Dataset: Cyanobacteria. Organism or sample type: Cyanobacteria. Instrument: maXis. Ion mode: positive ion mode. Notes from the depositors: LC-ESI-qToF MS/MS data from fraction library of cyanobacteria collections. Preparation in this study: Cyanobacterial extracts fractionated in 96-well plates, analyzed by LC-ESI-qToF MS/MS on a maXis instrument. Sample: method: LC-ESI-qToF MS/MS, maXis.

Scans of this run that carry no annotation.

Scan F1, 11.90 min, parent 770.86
158.96 | 31%; 226.95 | 100%; 362.93 | 36%; 430.92 | 36%; 498.90 | 45%; 566.88 | 29%; 567.88 | 12%; 634.88 | 17%; 702.87 | 12%; 770.88 | 11%

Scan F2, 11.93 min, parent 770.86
158.96 | 47%; 226.95 | 100%; 228.95 | 10%; 294.94 | 12%; 362.93 | 48%; 430.91 | 89%; 498.90 | 47%; 499.90 | 10%; 566.89 | 19%; 634.88 | 24%

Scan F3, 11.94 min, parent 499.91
153.08 | 7%; 158.96 | 23%; 184.89 | 12%; 226.95 | 100%; 320.86 | 6%; 362.93 | 23%; 364.92 | 7%; 381.02 | 7%; 496.57 | 31%; 497.57 | 13%

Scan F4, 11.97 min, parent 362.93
150.59 | 6%; 158.96 | 87%; 159.97 | 8%; 226.95 | 100%; 227.95 | 12%; 228.95 | 6%; 294.94 | 7%; 360.23 | 13%; 361.19 | 12%; 363.26 | 7%

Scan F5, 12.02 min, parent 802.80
158.96 | 21%; 226.95 | 100%; 362.93 | 34%; 430.92 | 26%; 498.89 | 14%; 522.62 | 9%; 566.88 | 15%; 669.79 | 9%; 702.86 | 9%; 736.22 | 9%

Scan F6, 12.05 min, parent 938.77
158.97 | 17%; 226.88 | 12%; 226.95 | 100%; 362.93 | 35%; 458.94 | 13%; 522.60 | 25%; 567.89 | 12%; 634.88 | 23%; 635.89 | 16%; 702.87 | 24%

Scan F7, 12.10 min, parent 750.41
158.96 | 11%; 226.95 | 22%; 709.24 | 10%; 709.38 | 100%; 710.38 | 71%; 711.38 | 43%; 712.40 | 21%; 746.85 | 16%; 747.85 | 13%; 748.87 | 14%

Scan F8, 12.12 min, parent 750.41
158.96 | 11%; 226.95 | 18%; 693.34 | 11%; 709.38 | 100%; 710.39 | 48%; 711.38 | 44%; 712.38 | 28%; 713.38 | 9%; 746.85 | 11%; 747.85 | 15%

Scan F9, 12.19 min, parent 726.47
685.44 | 100%; 686.44 | 49%; 687.44 | 11%

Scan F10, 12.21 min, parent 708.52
226.95 | 13%; 439.20 | 15%; 495.26 | 40%; 496.27 | 27%; 551.33 | 25%; 607.39 | 17%; 663.45 | 100%; 664.46 | 40%; 705.13 | 15%; 708.51 | 92%

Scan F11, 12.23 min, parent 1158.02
158.96 | 10%; 226.95 | 26%; 227.95 | 9%; 362.93 | 6%; 430.91 | 8%; 494.57 | 100%; 495.57 | 53%; 496.57 | 8%; 498.90 | 27%; 1158.02 | 10%

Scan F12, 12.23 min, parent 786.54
122.10 | 100%; 123.09 | 27%; 124.09 | 26%; 226.95 | 35%; 430.92 | 18%; 651.87 | 16%; 664.45 | 14%; 685.43 | 36%; 686.44 | 22%; 687.44 | 21%

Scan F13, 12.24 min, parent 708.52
226.95 | 18%; 439.20 | 23%; 440.21 | 17%; 495.27 | 100%; 496.27 | 39%; 551.33 | 73%; 552.33 | 33%; 663.46 | 100%; 664.46 | 42%; 708.51 | 67%

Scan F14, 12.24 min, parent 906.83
226.95 | 100%; 362.93 | 50%; 430.91 | 24%; 566.88 | 19%; 575.27 | 18%; 576.27 | 17%; 634.88 | 37%; 661.30 | 16%; 903.57 | 56%; 904.57 | 20%

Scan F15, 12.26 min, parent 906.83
158.97 | 19%; 226.95 | 100%; 362.93 | 44%; 430.91 | 27%; 498.90 | 21%; 634.88 | 24%; 661.30 | 28%; 702.86 | 20%; 903.56 | 34%; 904.56 | 19%

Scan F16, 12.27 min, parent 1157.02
158.96 | 7%; 226.95 | 12%; 362.93 | 10%; 494.56 | 100%; 495.57 | 53%; 496.57 | 15%; 503.01 | 7%; 974.81 | 8%; 1043.77 | 8%; 1157.01 | 15%

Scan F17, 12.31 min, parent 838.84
226.95 | 100%; 227.96 | 11%; 294.94 | 10%; 362.93 | 19%; 366.23 | 9%; 430.91 | 26%; 498.90 | 8%; 566.89 | 37%; 634.88 | 15%; 702.86 | 43%

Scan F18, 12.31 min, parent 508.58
113.13 | 6%; 242.93 | 6%; 270.31 | 5%; 284.30 | 6%; 335.35 | 5%; 371.19 | 5%; 409.22 | 5%; 441.29 | 10%; 505.81 | 6%; 508.58 | 100%

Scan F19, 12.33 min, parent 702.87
158.96 | 31%; 159.96 | 6%; 226.95 | 78%; 294.94 | 7%; 362.93 | 43%; 430.91 | 100%; 431.92 | 7%; 498.90 | 29%; 566.89 | 21%; 634.87 | 9%

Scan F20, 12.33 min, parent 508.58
128.86 | 8%; 146.91 | 6%; 226.95 | 5%; 256.26 | 4%; 362.93 | 6%; 369.88 | 5%; 441.30 | 8%; 474.18 | 6%; 506.55 | 6%; 508.58 | 100%

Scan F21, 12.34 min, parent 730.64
158.96 | 10%; 226.95 | 11%; 362.92 | 9%; 430.92 | 11%; 600.50 | 11%; 685.43 | 76%; 686.44 | 100%; 687.45 | 62%; 728.60 | 8%; 730.63 | 23%

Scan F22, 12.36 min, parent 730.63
158.96 | 7%; 226.95 | 36%; 362.93 | 13%; 430.91 | 13%; 600.49 | 19%; 601.50 | 10%; 685.44 | 40%; 686.44 | 100%; 687.44 | 42%; 730.62 | 24%

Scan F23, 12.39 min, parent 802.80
136.11 | 12%; 146.12 | 16%; 226.95 | 100%; 294.94 | 11%; 362.92 | 61%; 430.92 | 33%; 498.90 | 24%; 566.87 | 15%; 634.87 | 17%; 729.53 | 11%

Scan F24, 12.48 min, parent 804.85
146.12 | 62%; 147.09 | 12%; 158.96 | 28%; 226.95 | 100%; 362.93 | 30%; 430.92 | 23%; 431.91 | 13%; 498.90 | 27%; 566.88 | 15%; 634.88 | 21%

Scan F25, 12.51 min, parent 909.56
158.96 | 24%; 226.95 | 100%; 362.93 | 45%; 363.93 | 13%; 494.56 | 23%; 498.90 | 23%; 634.87 | 27%; 702.86 | 36%; 770.85 | 13%; 909.55 | 15%
